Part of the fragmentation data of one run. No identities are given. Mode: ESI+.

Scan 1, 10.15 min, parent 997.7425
116.9673, 11; 185.1204, 1; 195.0366, 100; 387.2849, 3; 599.5239, 3; 601.5178, 1; 601.5323, 3; 649.5227, 26; 650.5160, 23; 650.5475, 4; 651.5282, 5; 652.5223, 2; 652.5457, 1; 653.5262, 4; 654.5309, 2; 698.5104, 5; 699.5367, 1; 851.7191, 1; 907.6624, 1; 951.7330, 4; 951.7894, 1; 980.8005, 4; 997.7494, 37

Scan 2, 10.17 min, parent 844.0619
261.2230, 21; 263.2342, 18; 263.2593, 21; 264.2587, 11; 264.2926, 18; 369.3246, 8; 509.4594, 45; 563.5110, 16; 575.5103, 40; 576.5140, 5; 587.5846, 16; 600.5168, 11; 601.5231, 100; 614.6229, 27; 615.6147, 5

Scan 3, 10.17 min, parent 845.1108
81.0728, 2; 95.0852, 2; 213.1567, 2; 250.2534, 2; 263.2358, 5; 263.2570, 2; 319.2630, 4; 521.4547, 2; 523.4735, 20; 545.4564, 15; 545.7501, 4; 547.4705, 100; 547.5103, 2; 549.4875, 11; 571.4830, 10; 573.4918, 36; 575.5074, 18; 577.5206, 8; 577.5334, 2; 599.5009, 47; 599.6150, 3; 601.5285, 11; 827.7120, 15; 827.7365, 9; 827.7571, 2; 829.7283, 8; 842.0099, 6; 842.0795, 8

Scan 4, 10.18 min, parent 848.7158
237.2213, 2; 263.2382, 3; 264.2397, 3; 265.2487, 2; 313.2743, 2; 547.4706, 18; 548.4756, 50; 549.4831, 77; 550.4912, 94; 551.4953, 89; 552.5065, 6; 553.5131, 4; 573.4863, 21; 574.4909, 73; 575.4963, 100; 576.5071, 68; 577.5104, 72; 578.5193, 4; 579.5214, 5; 601.5186, 11; 602.5223, 46; 603.5265, 61; 604.5357, 2; 605.5443, 3; 813.7275, 5; 830.7360, 3; 831.7348, 28; 846.0878, 5

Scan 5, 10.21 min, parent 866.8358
261.2233, 1; 262.2533, 14; 264.2711, 5; 264.2950, 1; 364.3557, 1; 364.3824, 1; 387.3667, 1; 392.3858, 1; 543.4678, 3; 577.5180, 1; 584.5723, 7; 586.5029, 1; 586.5924, 4; 599.4998, 4; 599.5264, 1; 599.5494, 1; 610.5834, 1; 612.6082, 8; 624.5015, 1; 837.7154, 1; 855.7455, 6; 866.8346, 100

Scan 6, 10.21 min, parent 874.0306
123.1175, 2; 239.2376, 4; 245.2269, 4; 261.2218, 4; 263.2373, 12; 264.2408, 6; 313.2742, 6; 314.2776, 3; 319.2632, 3; 337.2740, 5; 338.2778, 3; 526.4704, 2; 573.4873, 23; 574.4904, 39; 575.5013, 89; 576.5050, 100; 577.5182, 18; 577.7226, 2; 578.5201, 17; 598.6086, 2; 599.5016, 69; 600.5054, 94; 601.5199, 19; 602.5195, 34; 604.5366, 2; 838.7365, 13; 856.7449, 69; 871.0025, 7

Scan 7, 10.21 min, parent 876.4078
239.2382, 6; 240.2397, 4; 245.2250, 5; 263.2377, 12; 264.2404, 9; 313.2759, 8; 314.2802, 5; 319.2617, 5; 337.2761, 7; 338.2767, 7; 526.4698, 5; 573.4885, 17; 574.4905, 32; 575.5016, 71; 576.5049, 100; 577.5106, 56; 578.5151, 49; 579.5183, 7; 599.5009, 57; 600.5047, 78; 601.5134, 40; 602.5167, 51; 603.5151, 4; 604.5365, 5; 856.7473, 16; 858.7556, 20; 873.7735, 15; 874.7758, 4

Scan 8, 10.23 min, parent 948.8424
175.1445, 2; 203.1813, 2; 263.2349, 3; 269.2245, 2; 287.2337, 2; 295.2442, 3; 313.2523, 4; 337.2748, 5; 339.2891, 5; 573.4893, 3; 575.4979, 9; 599.5012, 17; 601.5165, 100; 623.5009, 6; 625.5201, 9; 627.5330, 42; 629.5443, 2; 649.5191, 32; 651.5326, 55; 653.5471, 6; 675.5341, 5; 913.7834, 2; 927.7397, 3; 931.7697, 54; 945.7663, 3; 945.8097, 3

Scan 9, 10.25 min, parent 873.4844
123.1174, 1; 163.1472, 1; 239.2355, 2; 245.2255, 1; 261.2205, 2; 263.2365, 4; 264.2405, 1; 313.2745, 3; 314.2777, 1; 319.2634, 1; 337.2737, 2; 339.2895, 1; 573.4889, 16; 574.4909, 15; 575.5036, 100; 576.5079, 94; 577.5186, 13; 578.5228, 12; 599.5036, 60; 600.5071, 64; 601.5199, 10; 602.5234, 8; 603.5398, 1; 837.7320, 1; 838.7343, 3; 855.7437, 14; 856.7488, 40; 871.0126, 2

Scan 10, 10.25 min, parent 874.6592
245.2259, 1; 261.2217, 2; 262.2240, 2; 263.2366, 4; 264.2401, 3; 265.2490, 1; 313.2736, 2; 314.2777, 2; 337.2732, 2; 338.2776, 1; 339.2870, 1; 573.4874, 5; 574.4913, 16; 575.5014, 49; 576.5071, 97; 577.5109, 100; 578.5214, 14; 579.5242, 13; 599.5036, 17; 600.5076, 63; 601.5110, 75; 602.5220, 8; 603.5246, 9; 605.5428, 1; 839.7419, 5; 856.7495, 5; 857.7523, 57; 872.0048, 3

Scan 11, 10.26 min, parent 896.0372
262.2505, 23; 263.2567, 68; 264.2589, 26; 549.4854, 17; 551.5029, 23; 573.4824, 24; 574.4932, 31; 575.5062, 64; 576.5060, 94; 577.5123, 98; 578.5143, 22; 579.5270, 21; 597.4927, 27; 598.4935, 35; 599.5069, 33; 600.5065, 73; 601.5104, 100; 602.5196, 17; 603.5305, 32; 613.4812, 25; 613.6089, 32; 614.6172, 52; 615.4930, 15; 615.6237, 41; 623.5040, 15; 877.7391, 20; 878.7450, 39; 881.7543, 17

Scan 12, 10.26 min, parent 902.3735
95.0863, 1; 245.2265, 1; 263.2356, 2; 264.2399, 3; 265.2466, 3; 266.2546, 1; 338.2802, 1; 339.2868, 2; 340.2938, 2; 341.2986, 1; 576.5089, 2; 577.5108, 2; 599.5031, 6; 600.5061, 32; 601.5116, 70; 602.5180, 100; 603.5256, 99; 604.5292, 89; 605.5390, 7; 606.5480, 3; 627.5247, 2; 628.5275, 1; 866.7601, 5; 883.7677, 1; 884.7705, 60; 885.7695, 3; 898.9480, 2; 900.7903, 2

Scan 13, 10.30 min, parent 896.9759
263.2362, 3; 269.2262, 1; 287.2350, 1; 293.2277, 1; 311.2378, 2; 313.2747, 3; 319.2628, 1; 337.2741, 3; 549.4867, 3; 551.5035, 32; 575.5037, 16; 577.5199, 1; 597.4897, 7; 599.5043, 100; 601.5179, 9; 623.5037, 23; 625.5208, 2; 861.7363, 3; 879.7449, 35

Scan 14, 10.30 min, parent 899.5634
261.2216, 2; 263.2372, 4; 265.2529, 2; 337.2738, 3; 339.2899, 4; 340.2943, 2; 549.4885, 3; 550.4919, 3; 575.5037, 8; 576.5068, 8; 577.5201, 8; 578.5233, 9; 597.4870, 4; 598.4918, 4; 599.5036, 58; 600.5075, 69; 601.5197, 87; 602.5229, 100; 603.5344, 13; 604.5377, 14; 625.5203, 9; 626.5211, 11; 627.5359, 2; 628.5385, 3; 864.7543, 5; 881.7636, 13; 882.7645, 50; 896.9337, 2

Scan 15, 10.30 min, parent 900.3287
261.2225, 2; 263.2359, 3; 265.2527, 2; 337.2752, 2; 338.2773, 1; 339.2901, 3; 340.2926, 2; 549.4864, 2; 550.4910, 3; 575.5050, 5; 576.5051, 8; 577.5200, 6; 578.5213, 13; 597.4916, 2; 598.4919, 4; 599.5031, 31; 600.5068, 67; 601.5184, 49; 602.5219, 100; 603.5331, 10; 604.5372, 16; 625.5182, 5; 626.5212, 11; 628.5370, 2; 864.7527, 5; 882.7638, 45; 883.7690, 2; 896.9429, 2

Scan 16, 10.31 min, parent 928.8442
263.2367, 8; 339.2916, 9; 575.5040, 50; 576.5104, 13; 577.5115, 35; 578.5175, 31; 579.5156, 12; 599.4981, 19; 601.5178, 55; 602.5189, 14; 603.5278, 33; 604.5296, 22; 625.5219, 52; 626.5294, 10; 627.5331, 85; 628.5289, 49; 629.5411, 58; 630.5449, 44; 631.5506, 26; 651.5353, 37; 652.5312, 8; 653.5443, 21; 654.5422, 18; 655.5472, 22; 893.7773, 15; 907.7755, 16; 910.7820, 7; 911.7872, 100

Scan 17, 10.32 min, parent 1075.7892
116.9673, 9; 195.0360, 100; 195.0597, 3; 905.7462, 9; 1075.7777, 64

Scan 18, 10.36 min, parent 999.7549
168.9868, 3; 195.0347, 100; 575.5000, 11; 603.5193, 5; 651.5258, 17; 939.7397, 14; 999.7672, 91

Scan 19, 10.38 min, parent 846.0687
547.4646, 100; 548.4783, 98; 548.5435, 19; 549.4887, 45; 551.5051, 51; 563.4962, 49; 571.4727, 26; 572.4891, 59; 573.4896, 26; 574.4890, 13; 575.5015, 36; 589.5149, 20; 599.5134, 40; 600.5043, 87; 602.5358, 7; 828.7076, 43; 828.7270, 16

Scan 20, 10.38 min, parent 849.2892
239.2373, 2; 263.2381, 2; 313.2744, 1; 547.4716, 3; 549.4897, 13; 551.5042, 45; 552.5092, 2; 575.5045, 100; 576.5085, 3; 577.5186, 9; 603.5346, 7; 831.7459, 1

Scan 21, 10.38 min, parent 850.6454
239.2380, 2; 240.2420, 2; 263.2355, 3; 264.2410, 2; 313.2733, 1; 314.2796, 1; 547.4738, 2; 548.4813, 3; 549.4885, 8; 550.4924, 12; 551.4999, 28; 552.5064, 46; 553.5109, 41; 574.6758, 1; 575.5034, 33; 576.5076, 100; 577.5110, 99; 578.5235, 9; 579.5274, 8; 603.5358, 2; 604.5402, 6; 605.5428, 6; 833.7519, 3; 848.1011, 1

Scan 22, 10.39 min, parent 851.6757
239.2369, 2; 240.2382, 1; 246.2317, 1; 263.2364, 2; 264.2410, 2; 265.2469, 2; 314.2794, 2; 547.4850, 1; 548.4756, 3; 549.4875, 5; 550.4921, 10; 551.4993, 12; 551.7594, 1; 552.5068, 32; 553.5105, 33; 554.5123, 28; 574.6953, 2; 575.5011, 8; 576.5074, 48; 576.6989, 1; 577.5104, 100; 578.5144, 76; 579.5279, 8; 580.5320, 5; 604.5339, 4; 605.5456, 6; 606.5428, 4; 834.7499, 4

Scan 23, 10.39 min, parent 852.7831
239.2476, 1; 246.2253, 1; 263.2333, 1; 265.2522, 1; 313.2689, 1; 315.2982, 1; 550.4876, 4; 551.4963, 4; 552.4637, 1; 552.5009, 7; 553.5079, 14; 554.5100, 13; 555.5169, 6; 575.5037, 1; 576.5050, 10; 576.5372, 1; 577.5103, 26; 578.5127, 32; 579.5185, 19; 581.5380, 1; 605.5399, 1; 606.5487, 2; 607.5479, 1; 835.7491, 1; 850.0254, 2; 852.7837, 100

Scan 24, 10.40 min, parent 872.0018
261.2188, 7; 262.2519, 49; 263.2539, 28; 264.2636, 9; 395.3983, 8; 550.5027, 10; 571.4602, 17; 572.4655, 12; 573.4893, 58; 574.4930, 100; 575.5067, 26; 576.5077, 46; 597.4859, 10; 598.4782, 10; 598.5035, 15; 599.4897, 5; 599.5081, 28; 600.4818, 14; 600.5131, 50; 601.5062, 10; 603.5421, 18; 613.6130, 20; 614.6173, 38; 615.4943, 13; 615.6215, 50; 854.7205, 56; 869.0282, 12; 869.1176, 9

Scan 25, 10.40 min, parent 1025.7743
116.9663, 13; 116.9839, 4; 168.9890, 6; 195.0368, 100; 339.2892, 1; 541.4813, 3; 591.5460, 7; 599.4978, 4; 601.5242, 18; 603.5300, 6; 615.5367, 8; 617.5660, 2; 1025.7719, 75

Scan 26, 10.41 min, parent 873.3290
95.0880, 2; 123.1157, 2; 261.2219, 3; 263.2377, 4; 264.2621, 1; 313.2710, 1; 313.2795, 5; 319.2611, 2; 551.5283, 2; 573.4835, 8; 574.6960, 3; 575.5031, 100; 576.5062, 7; 577.5211, 28; 599.5026, 35; 599.5410, 3; 600.5074, 3; 601.5213, 54; 837.7496, 1; 855.7095, 1; 855.7393, 18; 857.7570, 20

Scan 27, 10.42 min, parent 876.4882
121.1005, 2; 123.1166, 1; 135.1177, 2; 239.2369, 3; 245.2255, 2; 263.2366, 5; 264.2395, 2; 265.2516, 4; 313.2729, 3; 337.2745, 2; 339.2892, 2; 573.4839, 3; 574.4952, 3; 575.5019, 58; 576.5063, 94; 577.5159, 77; 578.5223, 87; 579.5264, 24; 601.5170, 55; 602.5231, 100; 603.5261, 36; 604.5361, 6; 605.5422, 2; 840.7460, 2; 857.7469, 2; 858.7617, 13; 859.7665, 7; 874.7834, 7

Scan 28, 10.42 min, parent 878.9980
263.2352, 2; 264.2386, 3; 265.2468, 3; 266.2543, 2; 341.2959, 2; 575.5002, 7; 576.5060, 27; 577.5126, 61; 578.5144, 99; 579.0717, 2; 579.5219, 100; 580.5277, 73; 581.5311, 41; 601.5268, 2; 602.5229, 19; 603.5252, 56; 604.5297, 97; 605.5297, 64; 607.5516, 4; 843.7643, 3; 860.7706, 3; 861.7745, 17; 861.8127, 3; 876.0029, 3

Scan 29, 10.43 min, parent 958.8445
102.0917, 43; 102.1264, 20; 601.5198, 100; 601.5390, 27; 618.5120, 9; 702.6393, 59; 883.7811, 55

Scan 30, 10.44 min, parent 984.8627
100.1143, 2; 101.1157, 1; 102.0911, 13; 102.1279, 10; 576.5032, 4; 601.5208, 14; 602.5233, 2; 602.5402, 8; 603.5307, 5; 604.5292, 2; 604.5484, 1; 605.5505, 2; 981.7545, 1; 984.8702, 100

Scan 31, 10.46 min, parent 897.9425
245.2247, 2; 263.2381, 2; 263.2555, 2; 264.2620, 4; 287.2464, 2; 337.2785, 2; 527.4814, 2; 545.4927, 2; 550.4909, 2; 575.5096, 4; 576.5037, 12; 597.4879, 4; 598.4896, 10; 599.5029, 49; 600.5051, 100; 601.5154, 10; 602.5236, 6; 603.5232, 3; 614.6250, 2; 615.5016, 3; 615.6200, 2; 616.6355, 4; 617.5042, 2; 626.5330, 3; 862.7347, 3; 880.7484, 44; 883.7826, 18; 894.9848, 2

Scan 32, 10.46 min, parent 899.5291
239.2343, 2; 263.2374, 4; 295.2368, 2; 337.2739, 4; 339.2902, 3; 551.5016, 15; 551.5378, 3; 552.5092, 11; 577.5217, 9; 578.5197, 5; 598.6320, 2; 599.5042, 50; 600.5048, 53; 601.5186, 100; 601.5631, 3; 601.6298, 2; 602.0590, 2; 602.5242, 67; 603.5317, 28; 604.5363, 3; 625.5220, 11; 626.5162, 6; 626.5358, 3; 627.5300, 2; 863.7580, 3; 881.7596, 13; 882.7629, 24; 883.7762, 9

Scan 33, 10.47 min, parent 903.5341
245.2262, 2; 247.2406, 2; 263.2356, 4; 265.2517, 5; 267.2664, 2; 319.2613, 2; 337.2726, 3; 339.2871, 4; 341.3025, 3; 527.4792, 2; 575.5028, 2; 577.5156, 5; 599.5006, 16; 600.5067, 17; 601.5146, 51; 602.5226, 63; 603.5285, 100; 604.5364, 72; 605.5421, 67; 606.5453, 19; 627.5334, 5; 629.5441, 3; 865.7662, 2; 867.7767, 2; 883.7691, 5; 885.7820, 21; 886.7863, 13; 900.7971, 9

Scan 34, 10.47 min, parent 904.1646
263.2356, 2; 264.2397, 2; 265.2489, 3; 266.2551, 2; 339.2860, 2; 340.2921, 2; 341.2969, 2; 577.5098, 2; 578.5182, 2; 579.5250, 2; 580.5274, 2; 599.5030, 3; 600.5061, 14; 601.5126, 37; 602.5197, 63; 603.5261, 92; 604.5320, 100; 605.5408, 77; 606.5444, 63; 607.5565, 2; 608.5557, 3; 628.5353, 2; 629.5406, 4; 630.5477, 4; 868.7770, 6; 885.7818, 1; 886.7859, 46; 900.9425, 4

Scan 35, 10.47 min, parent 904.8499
263.2360, 2; 264.2387, 3; 265.2456, 2; 266.2534, 2; 339.2840, 2; 578.5247, 2; 579.5276, 2; 580.5294, 2; 600.5072, 7; 601.5107, 21; 602.5172, 46; 603.5250, 74; 604.5308, 94; 605.5366, 100; 606.5446, 73; 607.5474, 42; 609.5586, 2; 629.5411, 3; 630.5400, 3; 631.5513, 3; 869.7783, 5; 886.7855, 4; 887.7879, 44; 901.9485, 3

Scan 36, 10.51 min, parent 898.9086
263.2363, 3; 265.2524, 1; 337.2737, 2; 339.2894, 2; 551.5009, 2; 575.5033, 1; 577.5175, 6; 599.5030, 62; 600.5078, 3; 601.5185, 100; 603.5328, 4; 625.5178, 3; 863.7484, 2; 881.7591, 31; 894.7639, 1; 895.9323, 2

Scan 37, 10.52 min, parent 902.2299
135.1169, 1; 263.2369, 2; 265.2522, 3; 313.2728, 2; 315.2673, 1; 339.2888, 3; 340.2931, 2; 551.5032, 5; 552.5054, 8; 576.5039, 1; 577.5172, 7; 578.5220, 12; 579.5348, 1; 580.5376, 2; 599.5020, 11; 600.5070, 22; 601.5188, 49; 602.5222, 100; 603.5348, 38; 604.5375, 75; 605.5497, 3; 606.5530, 6; 627.5343, 9; 628.5370, 20; 866.7654, 4; 883.8670, 3; 884.7788, 30; 898.9432, 2

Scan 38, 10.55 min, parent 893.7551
59.0640, 1; 121.1015, 1; 123.1172, 1; 135.1165, 1; 151.1488, 1; 221.2265, 1; 239.2362, 5; 247.2417, 1; 265.2513, 4; 313.2712, 3; 339.2891, 2; 549.4852, 9; 551.5009, 27; 575.6771, 2; 575.7023, 1; 577.3876, 1; 577.5165, 35; 578.5370, 8; 578.8970, 2; 579.1115, 1; 579.5294, 5; 591.5331, 1; 594.5405, 1; 605.5463, 7; 613.5128, 1; 620.5406, 1; 890.9094, 1; 893.7580, 100

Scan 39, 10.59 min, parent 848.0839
81.0778, 4; 149.1276, 3; 263.2329, 8; 264.2391, 2; 265.2527, 5; 340.2887, 4; 547.4722, 30; 548.4759, 75; 549.4876, 51; 550.4918, 100; 552.5099, 5; 565.5202, 11; 573.4883, 31; 574.4875, 83; 575.4816, 4; 575.5079, 47; 576.5041, 75; 577.5288, 5; 591.5405, 4; 601.5195, 30; 602.5209, 61; 602.5506, 6; 602.5736, 4; 830.7242, 25

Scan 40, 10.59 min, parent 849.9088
240.2435, 1; 245.2237, 1; 263.2406, 2; 265.2491, 1; 313.2713, 1; 547.4655, 1; 548.4726, 1; 549.4891, 18; 550.4916, 30; 551.5026, 25; 552.5082, 33; 574.6726, 2; 575.5034, 46; 576.5063, 100; 577.5164, 17; 578.5215, 18; 603.5383, 7; 604.5342, 13; 814.7285, 1; 832.7501, 3; 847.0573, 2; 847.0806, 1

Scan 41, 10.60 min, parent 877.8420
121.1016, 1; 123.1172, 1; 135.1172, 2; 239.2370, 3; 240.2401, 1; 247.2418, 2; 263.2367, 3; 264.2400, 1; 265.2524, 7; 266.2558, 3; 313.2741, 3; 314.2768, 1; 339.2892, 3; 340.2924, 2; 575.5029, 33; 576.5060, 47; 577.5167, 93; 578.5206, 100; 579.5334, 31; 580.5361, 37; 602.6262, 3; 603.5330, 73; 604.5370, 95; 605.5579, 7; 606.5500, 10; 842.7659, 2; 860.7775, 15; 875.0220, 5

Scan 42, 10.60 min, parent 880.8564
239.2339, 3; 240.2397, 2; 264.2397, 2; 265.2521, 6; 266.2545, 4; 267.2610, 2; 313.2728, 2; 314.2776, 2; 339.2901, 2; 341.2959, 2; 575.5024, 12; 576.5065, 24; 577.5153, 42; 578.5193, 76; 579.5258, 84; 580.5300, 100; 581.5334, 58; 582.5439, 12; 583.5469, 7; 603.5313, 25; 604.5360, 43; 605.5399, 44; 606.5440, 67; 607.5461, 43; 608.5571, 2; 863.7925, 5; 877.8013, 5; 878.0007, 2

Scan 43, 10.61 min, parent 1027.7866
116.9685, 12; 168.9859, 9; 195.0359, 100; 603.5272, 9; 603.5470, 7; 604.5281, 2; 967.8027, 14; 1027.7904, 49

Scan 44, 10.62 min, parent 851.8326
239.2371, 1; 265.2518, 1; 549.4897, 3; 550.4904, 6; 551.5026, 24; 552.5065, 43; 577.5187, 47; 578.5224, 100; 579.5325, 1; 580.5346, 2; 605.5485, 1; 606.5519, 3; 834.7598, 1

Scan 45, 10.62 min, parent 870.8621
264.2681, 18; 313.2864, 1; 337.2809, 1; 549.4907, 2; 550.4976, 2; 551.4980, 3; 551.5295, 3; 552.5121, 8; 571.4799, 3; 573.4891, 30; 575.4952, 4; 575.5255, 2; 577.5168, 7; 578.5236, 11; 586.5934, 1; 588.4974, 1; 597.4825, 5; 599.5051, 22; 600.5102, 2; 601.5164, 2; 606.5610, 4; 614.6196, 14; 614.6467, 3; 835.7081, 2; 853.7153, 5; 853.7429, 5; 867.9835, 5; 870.8630, 100

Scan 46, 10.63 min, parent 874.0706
245.2259, 1; 263.2369, 3; 264.2418, 1; 313.2737, 2; 337.2719, 1; 573.4883, 8; 574.4906, 20; 575.5038, 54; 576.5062, 100; 577.5197, 3; 578.5198, 3; 591.5356, 2; 599.5031, 24; 600.5068, 60; 601.5178, 9; 602.5222, 18; 603.5286, 2; 838.7449, 3; 856.7463, 32

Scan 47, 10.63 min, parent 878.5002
95.0866, 1; 239.2374, 2; 263.2371, 2; 264.2409, 1; 265.2523, 2; 266.2559, 2; 313.2725, 1; 575.5042, 19; 576.5068, 47; 577.5171, 64; 578.5231, 100; 579.5278, 64; 580.5369, 39; 581.5414, 18; 603.5355, 37; 604.5387, 96; 605.5420, 51; 606.5521, 3; 607.5566, 2; 860.7817, 3; 861.7841, 3; 876.0186, 2

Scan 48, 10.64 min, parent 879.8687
264.2411, 2; 265.2508, 3; 266.2554, 2; 575.5035, 5; 576.5059, 24; 577.5112, 55; 578.5192, 82; 579.5254, 100; 580.5302, 86; 581.5403, 34; 582.5433, 27; 603.5349, 8; 604.5371, 47; 605.5414, 92; 606.5449, 77; 607.5572, 3; 608.5624, 3; 862.7831, 6; 877.0207, 4

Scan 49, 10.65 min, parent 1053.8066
116.9678, 8; 135.1184, 3; 168.9831, 2; 195.0355, 100; 263.2353, 4; 265.2520, 8; 291.2690, 2; 293.2847, 8; 319.2641, 2; 337.2724, 3; 339.2907, 5; 349.3044, 2; 367.3227, 4; 555.5226, 3; 575.4968, 5; 599.5038, 8; 599.5978, 2; 601.5186, 81; 603.5334, 47; 627.5358, 15; 629.5485, 96; 631.5655, 88; 655.5646, 4; 657.5779, 2; 893.7893, 4; 895.7526, 3; 911.8098, 18; 1053.7969, 78

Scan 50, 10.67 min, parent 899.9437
245.2253, 1; 263.2362, 2; 264.2392, 1; 265.2528, 1; 337.2749, 1; 339.2910, 1; 576.5111, 1; 577.5182, 2; 578.5233, 3; 599.5032, 33; 600.5072, 62; 601.5197, 54; 602.5225, 100; 603.5339, 2; 604.5392, 4; 626.5203, 2; 864.7516, 4; 882.7614, 42; 896.7816, 2; 896.9305, 2

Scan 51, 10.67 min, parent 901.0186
263.2372, 3; 265.2526, 3; 339.2906, 2; 575.5010, 1; 577.5178, 1; 579.5318, 1; 599.5032, 11; 599.6216, 1; 600.5068, 4; 601.5186, 100; 602.5237, 6; 603.5334, 68; 605.5486, 1; 627.5339, 2; 865.7625, 3; 883.7750, 21; 897.9433, 2

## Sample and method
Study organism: Homo sapiens/Rattus norvegicus
Method: QTOF positive mode
Study: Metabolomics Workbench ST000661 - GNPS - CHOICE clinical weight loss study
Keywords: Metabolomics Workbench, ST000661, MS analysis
